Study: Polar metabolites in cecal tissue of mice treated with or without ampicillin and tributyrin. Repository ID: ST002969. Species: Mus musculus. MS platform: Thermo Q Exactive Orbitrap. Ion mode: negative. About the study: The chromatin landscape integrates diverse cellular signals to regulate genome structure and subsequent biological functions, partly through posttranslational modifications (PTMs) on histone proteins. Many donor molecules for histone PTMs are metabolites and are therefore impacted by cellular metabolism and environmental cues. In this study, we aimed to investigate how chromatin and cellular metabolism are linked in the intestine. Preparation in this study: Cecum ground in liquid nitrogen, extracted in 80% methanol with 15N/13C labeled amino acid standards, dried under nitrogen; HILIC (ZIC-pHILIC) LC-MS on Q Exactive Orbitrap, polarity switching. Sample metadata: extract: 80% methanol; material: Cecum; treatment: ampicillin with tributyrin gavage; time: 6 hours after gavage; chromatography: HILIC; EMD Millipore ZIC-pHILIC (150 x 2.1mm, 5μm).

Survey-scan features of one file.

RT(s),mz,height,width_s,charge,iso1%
172,476.278,7.9e6,9,1,23
172,498.263,6.2e6,9,1,28
172,452.279,6.1e6,7,1,25
172,595.289,5.1e6,7,1,28
172,597.305,4.4e6,7,1,29
172,464.315,4.4e6,9,1,35
172,599.321,4.3e6,7,1,32
172,526.296,3.7e6,9,1,29
172,524.300,3.1e6,7,1,29
172,619.290,2.9e6,7,1,39
172,571.289,2.7e6,7,1,29
172,522.284,1.8e6,9,1,33
172,530.280,1.7e6,7,1,32
172,450.263,1.5e6,7,1,27
172,544.307,1.4e6,9,1,28
172,538.315,1.4e6,9,1,33
172,554.284,1.3e6,9,1,26
172,843.436,1.3e6,7,1,40
172,552.312,1.3e6,9,-,-
172,553.307,1.2e6,7,-,-
172,483.116,1.1e6,9,1,18
172,621.306,1.1e6,7,1,35
172,795.455,1.1e6,9,1,48
172,631.386,8.7e5,7,1,49
172,528.264,7.9e5,7,-,-
172,643.290,7.8e5,7,1,29
172,494.326,7.7e5,9,1,37
172,466.330,7.3e5,9,1,32
172,438.300,7.1e5,6,1,27
172,512.298,6.6e5,7,1,23
172,617.274,6.2e5,7,-,-
172,765.444,5.8e5,7,1,48
172,526.351,5.4e5,7,1,34
172,526.315,5.4e5,7,1,44
172,510.254,5.3e5,9,1,36
172,492.346,5.2e5,11,1,43
172,665.283,5.1e5,7,1,38
174,253.051,5.7e5,7,1,16
174,554.327,8.1e5,7,-,-
199,75.009,1.4e7,42,1,2
212,165.078,7.2e5,93,1,9
218,349.002,1.4e7,18,1,16
218,269.045,6.0e5,22,1,17
221,65.014,7.0e5,7,-,-
230,106.041,1.9e7,11,1,5
230,107.036,2.7e6,13,-,-
230,109.041,1.4e6,13,1,5
230,110.036,1.2e6,13,1,5
230,145.052,1.0e6,13,1,7
230,132.057,1.0e6,13,1,8
230,91.030,8.3e5,13,-,-
230,92.026,8.0e5,13,1,4
230,121.052,7.8e5,11,-,-
230,133.052,7.1e5,11,-,-
230,120.057,6.5e5,13,-,-
230,130.041,5.2e5,11,1,8
230,131.036,5.2e5,11,1,6
240,112.986,2.0e6,11,1,2
240,363.018,5.4e5,18,1,21
240,172.991,5.3e5,13,1,8
253,857.519,3.6e6,37,1,49
256,333.007,1.3e7,18,1,16
256,855.503,7.1e5,37,1,56
258,859.533,2.2e6,37,1,47
260,188.039,1.7e6,11,1,7
260,182.046,1.1e6,13,1,9
262,861.550,2.8e6,40,1,50
265,833.519,4.4e6,35,-,-
265,835.533,4.0e6,38,1,53
267,118.904,1.0e6,11,-,-
267,116.907,1.0e6,11,-,-
267,834.527,4.6e6,38,-,-
271,810.530,2.4e6,45,1,52
271,838.561,8.0e5,49,-,-
276,106.041,1.5e7,9,1,6
276,83.025,2.8e6,68,1,4
276,107.036,2.2e6,9,1,4
276,82.041,1.0e6,13,-,-
276,110.036,9.3e5,9,1,5
276,65.014,9.0e5,7,-,-
276,92.026,7.9e5,9,1,4
276,145.052,7.0e5,9,1,8
276,132.057,6.7e5,9,1,8
276,91.030,6.4e5,9,-,-
276,121.052,5.3e5,7,-,-
276,68.014,5.2e5,9,-,-
276,133.052,5.1e5,7,-,-
278,786.530,2.6e6,40,1,46
280,173.987,6.8e5,9,1,5
282,207.012,1.7e6,11,1,10
283,129.056,4.7e6,13,1,7
283,253.051,7.2e5,11,1,19
283,159.103,5.7e5,9,1,8
286,584.357,6.0e6,11,1,32
286,579.390,3.0e6,14,1,38
286,582.342,1.4e6,11,1,36
286,577.375,7.1e5,14,1,34
287,115.076,3.8e6,11,1,7
287,137.024,1.8e6,7,1,6
287,174.023,7.8e5,7,1,7
287,556.326,1.3e7,11,1,28
287,568.362,1.1e7,13,1,31
287,564.331,3.2e6,9,1,32
287,566.347,2.9e6,11,1,32
287,498.290,2.6e6,9,1,34
287,580.326,1.5e6,11,1,33
287,554.315,1.4e6,9,1,32
287,483.116,8.4e5,18,1,18
287,588.331,5.8e5,9,1,38
289,183.066,2.2e6,9,1,10
289,237.124,1.4e6,9,1,12
289,121.041,1.1e6,7,-,-
289,279.614,7.0e5,7,2,29
289,242.176,6.4e5,7,-,-
289,181.992,6.3e5,7,-,-
289,202.054,5.1e5,7,1,10
289,540.331,3.2e7,9,1,28
289,524.278,7.8e6,9,1,31
289,528.310,1.8e6,9,1,32
289,512.269,1.7e6,9,1,29
289,526.294,1.6e6,9,1,33
289,843.435,1.3e6,7,1,44
289,502.294,9.9e5,9,1,35
289,531.300,8.3e5,9,1,35
289,538.315,7.1e5,7,1,32
289,494.325,6.4e5,11,1,30
289,511.274,5.7e5,9,-,-
289,570.311,5.5e5,9,1,29
289,697.212,5.5e5,7,1,29
291,348.102,6.0e6,9,1,17
291,207.060,5.5e6,9,1,12
291,129.019,2.2e6,7,1,5
291,248.080,2.0e6,9,2,24
291,304.112,1.9e6,9,1,14
291,219.015,1.9e6,7,1,8
291,115.040,1.3e6,9,1,7
291,364.997,7.3e5,9,1,19
291,111.009,6.7e5,9,-,-
291,99.009,5.8e5,9,-,-
291,514.284,2.9e7,9,1,29
291,500.279,2.5e7,9,1,27
291,478.294,1.7e7,7,1,24
291,480.310,9.0e6,11,1,25
291,476.278,7.1e6,7,1,26
291,452.278,6.8e6,9,1,23
291,498.263,5.3e6,9,1,28
291,464.315,4.0e6,11,1,27
291,462.299,2.5e6,9,1,26
291,450.263,2.0e6,9,1,22
291,510.253,8.5e5,9,1,28
291,449.327,6.6e5,9,1,33
292,101.061,9.1e5,11,1,5
292,202.109,8.1e5,7,1,9
292,438.300,7.7e5,7,-,-
292,200.078,5.7e5,7,2,18
292,349.002,5.7e5,7,1,13
293,619.289,1.1e6,11,1,34
293,466.331,8.5e5,11,1,27
294,134.047,1.1e6,13,1,5
294,788.545,5.7e6,40,1,46
294,760.514,6.8e5,34,1,46
296,125.036,4.4e6,13,1,6
296,60.009,1.6e6,69,-,-
296,151.051,8.4e5,9,1,8
298,241.083,1.4e6,11,1,10
298,287.088,8.6e5,13,1,15
322,458.003,1.2e6,27,1,15
324,744.118,3.7e6,22,1,32
324,748.112,1.4e6,22,1,31
324,793.020,1.1e6,16,1,26
324,791.023,5.3e5,16,1,30
326,441.013,8.2e6,24,1,16
326,599.321,1.3e6,31,-,-
327,395.007,3.8e6,22,1,14
327,399.001,1.1e6,22,1,13
327,445.007,2.6e6,24,1,16
329,348.102,7.8e6,24,1,17
329,349.002,7.5e6,13,1,16
329,270.125,5.6e5,22,-,-
329,745.018,3.6e6,11,1,31
329,749.011,1.4e6,11,1,29
333,597.305,1.3e6,27,1,31
335,524.299,1.2e6,29,1,29
336,595.289,2.1e6,22,1,29
336,522.284,6.4e5,25,1,25
338,521.006,8.4e6,22,1,16
338,525.000,2.7e6,24,1,18
340,571.289,1.4e6,20,1,28
347,514.285,1.5e7,24,1,30
349,333.008,2.6e6,13,1,17
349,131.071,2.1e6,26,1,7
353,96.960,5.7e5,24,-,-
353,765.444,6.4e5,27,1,52
354,124.991,1.1e7,24,1,3
354,230.997,1.4e6,13,1,9
358,111.020,8.0e7,16,1,4
358,112.017,5.4e5,16,1,6
360,61.988,1.3e6,119,-,-
360,631.386,7.4e5,39,1,44
360,793.439,5.6e5,26,1,44
360,553.307,5.3e5,24,1,27
362,87.045,5.7e6,15,1,4
364,364.997,6.3e5,13,1,18
371,227.067,5.6e5,17,1,11
382,121.030,1.4e6,24,1,8
386,795.455,1.0e6,41,1,48
388,190.054,1.0e6,23,1,11
388,188.093,6.8e5,24,1,11
390,287.612,5.3e5,17,2,28
392,210.008,6.5e5,22,1,8
395,288.620,7.8e5,17,2,26
396,465.322,7.0e5,47,1,30
396,552.312,5.5e5,30,-,-
401,530.280,2.6e6,43,1,30
407,106.041,8.0e6,28,1,6
407,107.036,1.4e6,28,1,4
407,132.057,6.4e5,26,1,7
407,110.036,5.6e5,24,-,-
407,82.041,5.6e5,117,-,-
407,526.296,1.2e6,28,1,29
407,544.307,7.3e5,28,1,30
422,554.284,5.3e5,51,1,29
435,144.067,6.2e5,23,1,7
438,134.047,7.8e6,17,1,5
438,312.095,4.3e6,17,1,11
438,266.089,8.1e5,17,1,11
446,137.036,6.8e5,22,1,8
448,112.052,2.3e6,19,1,5
450,505.100,7.9e5,17,1,25
454,469.101,7.0e5,66,-,-
455,164.986,1.1e6,26,-,-
457,269.046,4.2e6,15,1,15
461,220.101,5.9e6,19,1,9
474,103.040,1.3e6,25,1,5
476,73.030,6.2e5,29,-,-
480,61.988,1.1e6,69,-,-
482,82.954,5.6e5,21,-,-
484,111.020,7.4e6,19,1,4
484,243.062,6.9e6,15,1,10
484,289.068,1.5e6,15,1,13
484,251.079,6.2e5,15,1,13
484,495.118,6.8e5,15,1,19
486,162.023,5.6e5,23,1,7
486,443.076,6.8e5,25,1,17
492,676.338,1.8e6,23,1,36
497,87.009,2.2e6,27,-,-
499,213.976,6.6e5,25,2,17
501,135.031,2.2e7,17,1,6
503,592.227,7.8e5,17,1,29
505,295.609,5.1e5,17,2,30
505,637.142,5.4e5,21,1,31
507,253.051,2.3e6,15,1,15
507,107.036,1.1e6,11,1,4
507,115.004,8.2e5,57,-,-
507,109.041,6.0e5,11,-,-
524,459.094,5.8e5,17,1,24
526,528.264,6.3e5,17,1,29
528,654.301,5.2e5,34,2,69
530,677.304,9.8e5,32,2,69
531,160.062,6.3e5,21,-,-
532,445.078,3.2e6,19,1,22
539,109.041,5.7e5,49,1,6
541,132.013,5.1e5,21,-,-
543,129.019,3.8e6,172,1,5
543,191.020,3.5e6,134,-,-
545,85.030,6.5e5,254,-,-
548,164.072,1.2e7,17,1,9
550,174.099,1.1e6,17,-,-
551,563.162,8.6e5,21,1,27
558,130.051,8.9e5,17,-,-
560,218.103,3.1e6,21,1,11
562,166.018,3.6e6,21,1,4
565,130.087,1.9e7,17,1,7
565,137.105,7.7e5,19,-,-
569,296.617,2.6e6,20,2,29
569,594.242,5.7e6,20,1,30
575,103.040,1.7e7,28,1,4
575,59.014,1.9e6,34,-,-
578,267.073,9.5e6,15,1,11
578,135.031,9.6e5,17,1,6
579,535.155,7.2e5,13,1,23
586,61.988,2.3e7,43,-,-
588,236.005,6.0e5,43,-,-
590,254.015,1.6e6,39,1,7
590,190.072,5.9e5,19,1,9
591,137.105,7.6e5,19,-,-
603,107.036,9.5e5,15,-,-
605,88.998,5.8e5,8,-,-
605,462.192,1.5e6,38,1,22
608,72.991,7.3e5,15,-,-
610,160.062,1.6e6,23,-,-
610,88.997,8.6e5,19,-,-
612,91.029,2.6e6,28,1,5
614,89.052,9.2e5,13,-,-
614,71.014,7.6e5,36,-,-
616,89.025,4.0e8,30,1,3
616,187.042,1.5e7,25,1,6
616,186.046,3.6e6,26,-,-
616,72.992,7.6e5,21,-,-
618,87.009,1.7e6,44,-,-
622,106.041,4.3e6,8,-,-
622,83.025,9.4e5,8,-,-
622,107.036,9.1e5,8,-,-
624,91.004,1.1e6,26,-,-
628,469.123,1.6e6,21,1,22
629,243.062,5.2e5,17,-,-
630,656.299,6.8e5,28,2,68
633,199.038,6.9e6,17,1,6
633,148.044,6.2e6,17,1,6
633,203.083,2.8e6,17,1,12
635,106.041,1.5e6,15,-,-
639,443.193,1.2e6,21,1,23
643,151.026,2.0e7,21,1,6
662,311.115,9.8e5,10,1,13
664,151.061,3.6e6,17,1,6
664,197.067,6.6e5,17,1,8
667,116.072,1.1e7,13,1,6
667,114.056,6.9e6,11,1,5
667,194.103,5.4e6,11,1,7
669,281.108,5.6e5,10,1,12
671,263.097,5.7e5,10,1,13
675,152.002,1.6e6,29,1,4
675,193.072,1.0e6,15,1,8
675,75.009,7.6e5,25,-,-
677,128.010,9.4e6,17,1,3
679,239.077,4.0e6,19,1,9
679,163.061,1.0e6,17,1,6
681,282.084,6.8e5,15,1,11
687,217.083,9.2e5,17,1,9
691,473.118,6.3e5,15,1,19
692,128.035,1.4e7,15,1,5
694,308.099,1.3e6,13,1,13
694,206.103,7.7e5,15,1,10
696,155.010,2.1e6,17,1,6
698,161.046,7.3e5,27,1,6
700,367.105,1.6e6,17,1,13
700,71.014,9.7e5,25,1,4
700,113.024,8.5e5,21,1,5
700,59.014,8.4e5,23,-,-
706,61.988,1.8e6,95,-,-
708,146.046,3.5e6,13,1,5
708,158.979,1.1e6,23,1,2
711,157.037,1.5e6,23,1,5
711,119.035,6.9e5,27,-,-
715,189.040,3.9e6,14,1,8
719,124.991,5.2e6,14,1,2
719,179.056,2.4e6,40,1,7
727,563.141,6.4e5,15,1,29
729,181.072,1.8e7,21,1,6
729,371.136,3.6e6,19,1,14
729,180.067,2.3e6,15,-,-
729,339.110,1.3e6,25,1,13
729,227.077,1.1e6,23,1,10
729,370.140,9.5e5,19,-,-
729,221.067,5.6e5,19,1,11
731,322.123,2.6e6,17,1,16
737,128.010,1.9e6,96,-,-
740,149.046,1.6e7,31,1,5
742,305.070,5.9e5,21,1,13
746,112.986,8.1e5,102,1,3
748,193.072,7.1e5,18,1,9
754,209.067,1.8e6,16,1,7
762,106.041,5.6e5,21,-,-
775,105.019,2.2e6,17,1,4
777,179.056,9.0e6,19,1,7
779,177.040,5.1e5,23,1,6
783,302.101,7.6e6,15,1,9
783,165.040,5.5e6,17,1,5
783,242.080,2.6e6,15,1,7
786,387.165,6.6e5,15,1,15
788,209.067,3.5e6,15,1,8
790,88.041,4.6e7,17,1,3
790,130.062,1.8e7,17,1,4
792,130.051,8.8e5,19,1,6
796,135.030,1.2e7,17,1,4
798,236.078,6.8e5,17,1,10
800,290.088,3.6e6,15,1,13
802,207.051,1.0e6,17,1,9
802,131.035,6.7e5,27,-,-
804,87.045,7.8e5,25,-,-
804,287.052,6.4e5,11,1,14
804,142.999,5.5e5,15,-,-
805,118.051,2.7e7,13,1,5
805,129.019,3.0e6,36,1,6
805,191.020,2.8e6,59,1,7
805,173.009,1.7e6,21,1,6
805,147.030,1.6e6,30,-,-
805,138.020,1.4e6,15,1,6
805,74.025,1.4e6,13,1,3
805,72.009,7.7e5,13,-,-
805,213.976,5.4e5,13,2,17
805,123.062,5.3e5,15,-,-
807,163.025,1.9e6,15,1,5
807,103.004,1.4e6,15,1,4
808,474.184,1.1e6,10,1,19
809,177.040,1.5e6,15,1,6
811,165.040,6.6e6,15,1,6
812,547.189,1.6e6,11,1,23
812,510.195,6.4e5,13,1,21
813,191.056,2.4e7,15,1,8
